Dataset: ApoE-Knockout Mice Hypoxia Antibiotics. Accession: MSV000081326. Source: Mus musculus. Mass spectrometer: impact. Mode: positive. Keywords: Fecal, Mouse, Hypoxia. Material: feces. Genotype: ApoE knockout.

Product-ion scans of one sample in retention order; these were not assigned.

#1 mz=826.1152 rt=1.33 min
622.0298 ... 1000
188.0717 ... 590
623.0369 ... 291
205.0978 ... 168
189.0737 ... 79
146.0628 ... 66
526.2393 ... 57
540.0001 ... 54
206.0493 ... 43
229.1687 ... 43
697.1252 ... 41
160.1031 ... 40
610.2533 ... 40
458.9851 ... 39
714.3178 ... 39
136.0759 ... 37
198.0952 ... 37
354.9439 ... 36
120.0366 ... 35
467.5487 ... 35
515.1453 ... 35
621.8605 ... 35

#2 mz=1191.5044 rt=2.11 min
462.2666 ... 1000
480.2767 ... 649
498.2864 ... 621
463.2694 ... 341
481.2796 ... 225
499.2894 ... 180
516.2979 ... 157
1013.5739 ... 119
337.2520 ... 118
1031.5879 ... 112
482.2816 ... 84
1014.5806 ... 83
1111.5477 ... 82
517.2983 ... 73
464.2678 ... 70
1032.5887 ... 64
1112.5490 ... 61
1033.5847 ... 49
1015.5745 ... 44
500.2876 ... 40
465.2673 ... 32
319.2411 ... 30

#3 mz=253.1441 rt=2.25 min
199.0761 ... 1000
137.0225 ... 761
153.0714 ... 601
227.0703 ... 549
181.0634 ... 493
129.0713 ... 404
239.1360 ... 371
165.0658 ... 347
182.0948 ... 305
152.0576 ... 301
157.0641 ... 296
128.0615 ... 263
170.0626 ... 249
228.0719 ... 221
237.0549 ... 216
181.0239 ... 207
117.0752 ... 202
141.0729 ... 202
91.0553 ... 193
197.0495 ... 193
200.0816 ... 193
156.0496 ... 188

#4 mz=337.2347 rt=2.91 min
337.2328 ... 1000
232.1720 ... 139
183.0315 ... 108
165.0146 ... 93
160.0451 ... 86
107.0838 ... 79
311.0419 ... 77
201.1337 ... 71
105.0619 ... 69
220.1136 ... 69
130.0691 ... 68
193.0020 ... 68
121.1015 ... 64
268.1425 ... 64
120.0803 ... 62
135.1205 ... 62
199.1420 ... 62
271.1769 ... 62
319.2467 ... 62
137.0930 ... 60
146.1060 ... 60
149.1328 ... 60

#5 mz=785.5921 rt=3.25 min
357.2779 ... 1000
184.0735 ... 589
358.2835 ... 347
359.2827 ... 138
221.1530 ... 106
355.2632 ... 106
339.2660 ... 98
373.2739 ... 96
375.2893 ... 86
195.1380 ... 85
263.2008 ... 77
175.1481 ... 69
167.1061 ... 69
356.2660 ... 65
247.1685 ... 55
321.2569 ... 54
189.1609 ... 53
215.1780 ... 51
123.0819 ... 50
261.1827 ... 49
209.1564 ... 46
207.1344 ... 45

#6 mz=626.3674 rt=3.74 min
623.0313 ... 1000
624.0318 ... 427
542.0153 ... 113
622.0374 ... 112
541.0092 ... 103
292.2997 ... 99
286.0664 ... 83
125.9819 ... 78
349.9719 ... 68
477.9970 ... 68
416.9767 ... 65
540.0231 ... 59
622.9054 ... 58
458.0004 ... 57
475.9994 ... 57
332.9465 ... 56
270.9443 ... 55
539.9781 ... 54
541.9799 ... 50
309.9578 ... 48
208.9926 ... 47
291.9388 ... 47

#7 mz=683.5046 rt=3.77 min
683.5045 ... 1000
351.2500 ... 30
124.1200 ... 25
184.0738 ... 24
178.0676 ... 24
411.1011 ... 24
144.0099 ... 22
439.1904 ... 22
182.1350 ... 22
194.9380 ... 21
389.2021 ... 21
172.1152 ... 20
681.4664 ... 20
159.0893 ... 20
86.0934 ... 19
335.1088 ... 19
307.1384 ... 19
355.1354 ... 19
104.1068 ... 18
373.1999 ... 18
226.0862 ... 18
461.5487 ... 18

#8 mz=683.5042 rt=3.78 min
683.5050 ... 1000
535.2794 ... 37
352.2516 ... 31
184.1183 ... 27
315.2529 ... 26
369.2632 ... 26
258.1577 ... 25
669.4857 ... 25
170.0652 ... 24
185.1302 ... 24
544.3337 ... 24
311.2280 ... 23
315.0054 ... 23
159.0918 ... 23
638.3035 ... 23
147.1098 ... 22
184.0765 ... 22
186.0757 ... 22
215.1606 ... 22
479.0071 ... 22
283.1175 ... 21
295.0860 ... 21

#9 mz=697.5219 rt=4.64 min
697.5216 ... 1000
184.0751 ... 25
146.9797 ... 15
350.6949 ... 15
482.3303 ... 15
144.0672 ... 14
317.2088 ... 14
340.0077 ... 14
596.2897 ... 13
480.2328 ... 13
139.1150 ... 13
163.1284 ... 13
145.0969 ... 12
148.1181 ... 12
261.2257 ... 12
368.2003 ... 12
468.3458 ... 12
82.9391 ... 12
247.0901 ... 12
345.2418 ... 12
190.0478 ... 12
249.1604 ... 12

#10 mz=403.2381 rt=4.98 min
373.1907 ... 1000
188.1077 ... 904
228.1388 ... 795
202.1240 ... 666
174.0919 ... 585
403.2364 ... 511
213.1156 ... 508
388.2135 ... 375
216.1396 ... 279
173.0833 ... 264
189.1130 ... 245
387.2070 ... 243
374.1920 ... 220
345.1584 ... 212
198.0915 ... 208
347.1745 ... 205
187.0996 ... 202
333.1586 ... 192
359.1769 ... 192
319.1436 ... 144
199.0965 ... 142
214.1211 ... 139

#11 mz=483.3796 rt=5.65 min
483.3809 ... 1000
453.3673 ... 156
415.2304 ... 87
481.3373 ... 80
195.1246 ... 76
454.2966 ... 76
189.1405 ... 74
324.3234 ... 69
217.1637 ... 67
344.2030 ... 58
481.2975 ... 49

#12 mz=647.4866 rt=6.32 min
647.4825 ... 1000
349.2361 ... 130
337.2325 ... 104
523.3733 ... 56
195.1302 ... 53
263.2545 ... 51
337.1100 ... 48
251.1640 ... 47
264.2637 ... 45
644.4591 ... 40
321.2503 ... 37
350.2422 ... 36
645.4170 ... 34

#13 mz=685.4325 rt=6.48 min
685.4321 ... 1000
282.2773 ... 112
665.6317 ... 98
384.1355 ... 88
300.2900 ... 85
301.2962 ... 71
389.2457 ... 67
371.2755 ... 57
447.2991 ... 57
104.0907 ... 49
328.9154 ... 49
184.0757 ... 47
265.1804 ... 47
315.1933 ... 47
109.1030 ... 46
186.0692 ... 46
204.0848 ... 46
236.1122 ... 46
138.0602 ... 45
267.1524 ... 45
311.3199 ... 45
496.2524 ... 45

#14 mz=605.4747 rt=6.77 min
605.4734 ... 1000
307.2258 ... 323
321.2405 ... 117
308.2294 ... 80
322.2448 ... 50
236.2431 ... 35
309.2368 ... 24
174.0545 ... 18
543.4570 ... 15
283.2554 ... 14
175.1568 ... 14
219.2021 ... 13
323.2482 ... 12
421.2209 ... 12
133.0983 ... 12
349.2165 ... 12
309.2099 ... 11
505.5418 ... 11
409.2471 ... 11
139.1129 ... 10

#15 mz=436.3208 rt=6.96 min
364.2258 ... 1000
380.2558 ... 480
336.1993 ... 343
217.1466 ... 322
436.3183 ... 187
381.2611 ... 140
188.1023 ... 125
323.2197 ... 104
295.1653 ... 101
309.3309 ... 101
120.9396 ... 99
202.1011 ... 99
226.1097 ... 96
420.2880 ... 96
322.1930 ... 91
215.8978 ... 88
307.2261 ... 88
321.1965 ... 88
202.1227 ... 86
379.2491 ... 86
189.1066 ... 83
198.1039 ... 83

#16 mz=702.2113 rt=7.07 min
184.0745 ... 1000
355.0716 ... 658
299.0622 ... 300
223.0634 ... 298
359.0282 ... 225
300.0653 ... 181
225.0475 ... 175
356.0692 ... 160
281.0530 ... 125
357.0760 ... 125
286.0094 ... 119
285.0103 ... 117
303.0207 ... 110
224.0669 ... 106
341.0107 ... 104
318.2518 ... 100
167.0547 ... 92
430.0841 ... 92
168.0570 ... 90
237.2243 ... 77
169.0531 ... 75
266.9964 ... 75

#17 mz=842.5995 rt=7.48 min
233.1712 ... 1000
389.2485 ... 828
621.4171 ... 667
505.3366 ... 626
679.4576 ... 626
737.5090 ... 596
115.0754 ... 535
175.1327 ... 535
680.4591 ... 535
117.0919 ... 515
561.3712 ... 475
99.0832 ... 465
585.0719 ... 455
331.2168 ... 394
466.1082 ... 384
661.4576 ... 384
677.4391 ... 374
795.5502 ... 374
176.1270 ... 364
438.2900 ... 364
563.3803 ... 364
598.4758 ... 364

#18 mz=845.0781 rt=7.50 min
845.0804 ... 1000
563.3781 ... 223
680.4556 ... 204
505.3330 ... 197
186.1291 ... 194
737.4988 ... 181
175.1339 ... 178
564.3679 ... 175
679.4734 ... 175
447.2939 ... 165
331.2039 ... 159
621.4180 ... 152
233.1823 ... 149
115.0754 ... 142
215.1494 ... 142
738.5014 ... 142
790.1807 ... 142
429.3015 ... 126
621.0754 ... 126
795.5546 ... 123
389.2566 ... 116
187.1275 ... 113

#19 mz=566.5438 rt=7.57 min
264.2680 ... 1000
282.2795 ... 355
292.2993 ... 251
310.3078 ... 244
265.2711 ... 234
283.2790 ... 131
293.3109 ... 131
300.2967 ... 119
311.3140 ... 107
281.2999 ... 96
280.2988 ... 88
252.2719 ... 82
264.2001 ... 82
201.1171 ... 80
233.9721 ... 74
257.2279 ... 70
292.3460 ... 70
371.2141 ... 70
503.2742 ... 70
389.2497 ... 68
101.0534 ... 66
266.2786 ... 64

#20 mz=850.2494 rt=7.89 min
355.0700 ... 1000
359.0288 ... 588
356.0682 ... 449
429.0889 ... 440
223.0660 ... 426
299.0592 ... 412
167.0532 ... 289
371.1028 ... 271
357.0650 ... 246
285.0090 ... 237
360.0307 ... 232
225.0446 ... 216
361.0250 ... 203
341.0175 ... 169
300.0673 ... 166
224.0653 ... 162
287.0060 ... 155
433.0386 ... 155
267.0022 ... 141
373.0861 ... 139
431.0807 ... 132
416.0287 ... 125
